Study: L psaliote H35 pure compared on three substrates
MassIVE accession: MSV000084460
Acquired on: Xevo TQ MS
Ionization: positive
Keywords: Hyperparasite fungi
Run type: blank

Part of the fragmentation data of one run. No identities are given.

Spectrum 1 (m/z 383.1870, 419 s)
341.0242 999, 343.0259 999, 285.1379 974, 375.7235 974, 315.6939 725, 341.3741 699, 181.8676 599, 89.0445 575, 226.8715 550, 164.8725 525

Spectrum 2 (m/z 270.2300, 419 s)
158.1541 999, 159.1580 70, 71.0861 53, 231.0898 51, 176.0503 39

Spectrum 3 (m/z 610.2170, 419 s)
355.0703 999, 356.0714 364, 266.9993 301, 221.0852 275, 281.0513 234, 357.0698 205, 400.9850 101, 73.0479 91, 282.0507 83, 415.0386 79

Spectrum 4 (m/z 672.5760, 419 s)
133.0866 999, 89.0580 901, 459.2777 665, 177.1155 299, 460.2787 294, 87.0469 275, 459.3001 230, 133.0991 186, 518.1774 132, 392.3459 127

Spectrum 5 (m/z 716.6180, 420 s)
133.0889 999, 503.3107 919, 89.0625 679, 504.3120 331, 131.1478 228, 90.0624 169, 177.1156 169, 503.2824 113, 513.1184 91, 697.6081 81

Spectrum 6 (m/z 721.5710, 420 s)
380.3269 999, 380.3092 479, 298.2820 412, 438.3951 367, 704.7130 367, 133.0805 334, 447.3020 323, 638.5009 278, 391.1429 234, 440.3956 234

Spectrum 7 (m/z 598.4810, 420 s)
133.0845 999, 371.2389 441, 559.5064 259, 371.2192 201, 559.5386 201, 89.0576 200, 369.1473 185, 91.0657 151, 580.3467 132, 239.1375 121

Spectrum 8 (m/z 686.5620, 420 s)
89.0626 999, 207.0444 719, 133.0905 670, 342.0266 566, 340.2211 458, 344.0179 386, 227.2047 288, 193.1900 261, 284.1758 261, 221.0912 243

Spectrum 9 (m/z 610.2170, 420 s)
355.0699 999, 356.0717 316, 266.9999 260, 281.0515 256, 221.0854 255, 357.0682 197, 400.9838 102, 267.9982 81, 415.0356 75, 222.0844 67

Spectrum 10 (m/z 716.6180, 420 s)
503.3087 999, 133.0844 507, 89.0661 238, 491.2599 148, 665.1649 144, 459.2820 140, 149.1346 132, 309.1854 125, 87.0384 119, 393.1453 117

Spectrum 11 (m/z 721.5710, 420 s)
380.3128 999, 574.0034 333, 215.0062 164, 721.5706 159, 439.3831 120, 639.3602 98, 397.2797 93, 440.3599 82, 557.9487 82, 107.0526 81

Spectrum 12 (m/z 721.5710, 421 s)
380.3203 999, 371.2311 482, 707.7858 465, 149.0307 431, 477.3048 413, 683.3853 379, 603.5214 362, 397.2833 293, 271.1659 289, 231.0244 258
